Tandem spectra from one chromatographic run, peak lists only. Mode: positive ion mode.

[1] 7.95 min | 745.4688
	89.058 = 1
	133.084 = 1
	283.262 = 9
	284.265 = 2
	742.458 = 1
	745.466 = 100

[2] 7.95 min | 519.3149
	133.087 = 2
	139.028 = 2
	152.054 = 3
	174.070 = 4
	189.042 = 3
	196.086 = 4
	218.099 = 5
	233.068 = 6
	240.110 = 3
	251.075 = 2
	262.125 = 2
	277.091 = 4
	283.261 = 30
	284.267 = 8
	324.205 = 2
	346.219 = 2
	431.892 = 2
	437.894 = 2
	438.235 = 3
	516.365 = 2
	517.308 = 27
	519.313 = 100

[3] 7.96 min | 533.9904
	133.083 = 4
	189.040 = 6
	218.098 = 4
	233.067 = 4
	277.091 = 3
	283.261 = 24
	531.981 = 7
	532.314 = 9
	533.989 = 100

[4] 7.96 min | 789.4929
	723.453 = 6
	723.953 = 5
	787.520 = 100
	789.496 = 32

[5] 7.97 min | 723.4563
	133.084 = 1
	283.263 = 6
	284.267 = 1
	720.446 = 1
	720.947 = 1
	723.456 = 100

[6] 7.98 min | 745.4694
	283.263 = 4
	743.497 = 33
	745.469 = 100

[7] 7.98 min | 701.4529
	89.058 = 7
	133.084 = 10
	177.111 = 5
	184.072 = 6
	283.263 = 100
	284.267 = 19
	698.432 = 6
	698.935 = 4
	699.469 = 12

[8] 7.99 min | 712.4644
	89.058 = 5
	133.084 = 7
	144.074 = 4
	166.087 = 3
	177.111 = 4
	283.263 = 100
	284.266 = 21
	377.216 = 4
	679.428 = 11
	679.930 = 10
	680.431 = 4
	709.430 = 14
	709.931 = 9
	710.429 = 6

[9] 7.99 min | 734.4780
	184.071 = 4
	283.263 = 15
	307.264 = 5
	701.442 = 100
	701.943 = 78
	702.445 = 34
	702.946 = 11
	709.428 = 6
	709.925 = 5
	731.444 = 7
	731.943 = 5
	732.447 = 4

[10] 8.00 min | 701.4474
	184.073 = 1
	283.265 = 4
	699.475 = 30
	701.447 = 100

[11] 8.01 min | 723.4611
	89.058 = 2
	109.101 = 1
	133.085 = 2
	177.111 = 1
	283.265 = 5
	284.269 = 1
	307.265 = 17
	308.270 = 4
	571.308 = 1
	657.417 = 2
	657.923 = 1
	679.434 = 4
	679.937 = 2
	680.428 = 1
	680.925 = 1
	687.437 = 1
	690.417 = 1
	720.446 = 1
	720.960 = 1
	721.510 = 1
	723.460 = 100

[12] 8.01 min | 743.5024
	133.085 = 1
	283.265 = 1
	311.297 = 2
	603.539 = 1
	657.421 = 1
	679.434 = 3
	679.933 = 2
	680.435 = 1
	687.925 = 1
	701.444 = 1
	743.502 = 100

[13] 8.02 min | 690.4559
	133.085 = 5
	283.265 = 51
	284.268 = 11
	307.265 = 19
	657.420 = 100
	657.921 = 73
	658.423 = 33
	658.926 = 10
	665.401 = 6
	665.905 = 3
	686.922 = 3
	687.421 = 16
	687.921 = 9
	688.423 = 8

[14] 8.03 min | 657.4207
	283.265 = 6
	655.448 = 84
	657.420 = 100

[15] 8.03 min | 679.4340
	89.058 = 1
	133.086 = 1
	283.265 = 4
	284.267 = 1
	307.265 = 9
	308.269 = 2
	676.426 = 1
	679.433 = 100

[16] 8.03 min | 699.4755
	184.073 = 1
	283.265 = 1
	635.409 = 1
	699.475 = 100

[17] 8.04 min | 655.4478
	283.265 = 1
	655.448 = 100

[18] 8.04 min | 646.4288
	89.058 = 6
	133.085 = 8
	144.076 = 5
	177.111 = 5
	283.265 = 100
	284.268 = 21
	307.265 = 26
	333.190 = 4
	377.219 = 4
	421.243 = 4
	613.392 = 18
	613.894 = 13
	614.398 = 4
	643.395 = 11
	643.896 = 5
	644.400 = 4

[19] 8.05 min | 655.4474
	283.264 = 1
	655.447 = 100

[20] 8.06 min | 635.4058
	283.264 = 3
	284.268 = 1
	307.265 = 6
	308.268 = 1
	632.396 = 1
	632.901 = 1
	635.405 = 100

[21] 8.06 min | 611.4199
	283.265 = 2
	611.420 = 100

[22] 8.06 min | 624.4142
	283.265 = 14
	284.268 = 3
	477.994 = 4
	540.011 = 12
	558.023 = 4
	591.377 = 3
	622.036 = 100

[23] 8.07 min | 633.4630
	89.058 = 9
	95.084 = 4
	102.066 = 4
	133.085 = 12
	166.089 = 5
	177.117 = 4
	196.090 = 4
	283.264 = 93
	284.267 = 17
	307.264 = 100
	308.270 = 17
	324.213 = 4
	591.376 = 7
	591.875 = 9
	608.036 = 4
	612.000 = 4
	630.403 = 11
	630.726 = 6
	631.378 = 28
	631.430 = 13
	631.713 = 20
	633.455 = 9

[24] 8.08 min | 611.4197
	283.264 = 1
	611.420 = 100

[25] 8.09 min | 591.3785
	283.264 = 4
	284.268 = 1
	307.265 = 2
	308.267 = 1
	588.370 = 1
	588.867 = 1
	591.377 = 100

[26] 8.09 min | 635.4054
	81.069 = 2
	87.042 = 2
	89.058 = 2
	133.083 = 3
	283.263 = 12
	297.288 = 2
	307.266 = 5
	472.277 = 2
	567.395 = 5
	568.388 = 3
	569.363 = 10
	569.865 = 9
	570.368 = 2
	570.866 = 1
	591.378 = 6
	591.877 = 2
	592.381 = 1
	602.358 = 2
	612.348 = 2
	632.381 = 2
	632.726 = 1
	635.405 = 100

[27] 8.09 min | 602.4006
	133.084 = 4
	283.264 = 34
	284.268 = 7
	307.266 = 5
	569.364 = 100
	569.866 = 65
	570.366 = 24
	570.869 = 4
	577.343 = 6
	599.368 = 7
	599.868 = 4
	600.369 = 4

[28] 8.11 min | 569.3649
	283.264 = 4
	567.393 = 68
	569.364 = 100

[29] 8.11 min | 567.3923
	283.265 = 8
	284.268 = 1
	287.148 = 1
	567.393 = 100

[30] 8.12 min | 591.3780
	133.085 = 1
	283.264 = 5
	284.269 = 2
	297.285 = 1
	307.265 = 1
	308.267 = 1
	547.354 = 1
	547.855 = 2
	588.368 = 1
	589.434 = 1
	591.378 = 100

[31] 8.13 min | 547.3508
	283.264 = 4
	284.269 = 1
	544.341 = 1
	547.350 = 100

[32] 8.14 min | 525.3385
	283.264 = 8
	284.268 = 2
	522.328 = 1
	522.830 = 1
	523.366 = 10
	525.337 = 100

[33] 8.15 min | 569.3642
	283.263 = 7
	406.224 = 3
	525.335 = 4
	567.393 = 100
	569.363 = 75

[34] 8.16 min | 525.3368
	283.264 = 5
	284.268 = 1
	522.326 = 1
	522.822 = 1
	523.365 = 5
	525.336 = 100

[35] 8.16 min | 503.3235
	89.059 = 1
	283.264 = 8
	284.267 = 2
	500.317 = 1
	500.816 = 1
	503.323 = 100

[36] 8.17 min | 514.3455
	89.057 = 5
	283.264 = 100
	284.268 = 21
	333.188 = 3
	377.216 = 4
	481.311 = 6

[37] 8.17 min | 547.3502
	128.954 = 2
	283.260 = 7
	284.269 = 5
	297.282 = 4
	307.267 = 17
	308.268 = 8
	311.295 = 3
	384.207 = 3
	384.708 = 3
	406.199 = 3
	481.304 = 5
	503.330 = 3
	503.816 = 3
	545.390 = 2
	547.350 = 100

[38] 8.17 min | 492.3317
	283.264 = 100
	284.267 = 20
	377.216 = 3

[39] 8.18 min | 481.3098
	89.060 = 1
	174.072 = 1
	196.085 = 1
	218.099 = 1
	283.264 = 12
	284.268 = 2
	478.300 = 2
	478.804 = 1
	479.340 = 2
	481.309 = 100

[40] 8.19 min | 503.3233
	196.085 = 1
	218.098 = 1
	240.113 = 1
	283.263 = 7
	284.266 = 1
	307.264 = 1
	500.319 = 1
	500.817 = 1
	501.315 = 1
	503.322 = 100

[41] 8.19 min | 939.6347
	939.635 = 100

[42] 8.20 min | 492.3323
	89.059 = 4
	95.084 = 5
	177.112 = 5
	207.053 = 5
	233.067 = 5
	277.095 = 6
	283.263 = 100
	284.266 = 22
	377.220 = 10
	459.294 = 16
	459.802 = 6

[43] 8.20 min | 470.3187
	89.058 = 3
	133.086 = 5
	283.264 = 100
	284.268 = 23
	377.217 = 4

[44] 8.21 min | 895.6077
	895.608 = 100

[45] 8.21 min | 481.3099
	152.059 = 1
	174.069 = 1
	189.040 = 1
	196.089 = 1
	205.091 = 1
	218.098 = 2
	277.098 = 2
	283.264 = 5
	284.266 = 2
	478.305 = 3
	478.807 = 2
	479.338 = 25
	481.309 = 100

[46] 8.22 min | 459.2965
	161.063 = 4
	174.071 = 7
	175.079 = 2
	183.078 = 2
	189.043 = 2
	196.084 = 7
	218.099 = 5
	233.069 = 4
	240.112 = 1
	251.080 = 1
	262.124 = 2
	277.098 = 3
	283.265 = 16
	284.268 = 5
	324.207 = 1
	365.152 = 2
	456.287 = 11
	456.787 = 6
	457.288 = 4
	457.355 = 2
	457.790 = 1
	459.296 = 100

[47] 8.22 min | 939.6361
	89.058 = 1
	283.264 = 1
	284.267 = 1
	851.579 = 3
	852.579 = 2
	853.593 = 1
	939.635 = 100

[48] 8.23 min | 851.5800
	851.581 = 100

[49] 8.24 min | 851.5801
	851.580 = 100

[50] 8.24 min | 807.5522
	807.553 = 100

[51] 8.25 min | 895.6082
	283.266 = 1
	807.553 = 3
	808.559 = 2
	895.606 = 100

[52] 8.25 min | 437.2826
	139.050 = 27
	152.060 = 23
	161.065 = 24
	174.073 = 26
	175.148 = 11
	189.045 = 12
	196.087 = 30
	218.098 = 20
	233.069 = 37
	240.111 = 18
	259.089 = 15
	277.097 = 22
	283.262 = 100
	284.268 = 37
	365.149 = 13
	423.315 = 11
	434.272 = 33
	434.775 = 65
	435.271 = 11
	437.283 = 66

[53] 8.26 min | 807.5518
	807.552 = 100
	807.932 = 1

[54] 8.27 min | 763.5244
	763.525 = 100
	763.894 = 1

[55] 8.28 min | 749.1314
	89.058 = 1
	124.080 = 1
	133.085 = 1
	166.087 = 1
	177.110 = 1
	283.262 = 2
	284.268 = 2
	285.273 = 1
	311.294 = 8
	312.296 = 2
	719.772 = 1
	724.758 = 1
	734.124 = 1
	734.457 = 2
	734.781 = 1
	739.448 = 1
	745.462 = 1
	746.790 = 1
	747.128 = 1
	747.460 = 1
	747.536 = 1
	749.130 = 100

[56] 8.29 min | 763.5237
	763.524 = 100
	763.893 = 1

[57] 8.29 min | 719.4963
	719.497 = 100
	719.782 = 1
	719.855 = 1

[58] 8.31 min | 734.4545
	133.082 = 2
	184.071 = 46
	185.075 = 3
	283.261 = 11
	311.293 = 9
	368.231 = 3
	390.245 = 4
	453.206 = 5
	497.228 = 2
	675.471 = 40
	676.470 = 11
	677.472 = 4
	690.421 = 4
	690.756 = 3
	704.770 = 2
	705.093 = 2
	719.438 = 6
	719.779 = 3
	720.123 = 2
	732.557 = 2
	732.777 = 3
	734.453 = 100

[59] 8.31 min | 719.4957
	719.496 = 100
	719.854 = 1
	719.948 = 1

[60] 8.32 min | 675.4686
	675.469 = 100
	675.816 = 1
	675.907 = 1

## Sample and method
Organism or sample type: Homo sapiens
Mass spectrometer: maXis
Study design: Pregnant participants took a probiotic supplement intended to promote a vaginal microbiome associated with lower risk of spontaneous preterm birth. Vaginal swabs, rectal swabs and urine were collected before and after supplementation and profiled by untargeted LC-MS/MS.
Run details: treatment: after probiotic supplement; clinical group: pregnant; method: C18 RP-UHPLC, positive, Bruker maXis Impact; material: vaginal swab
Data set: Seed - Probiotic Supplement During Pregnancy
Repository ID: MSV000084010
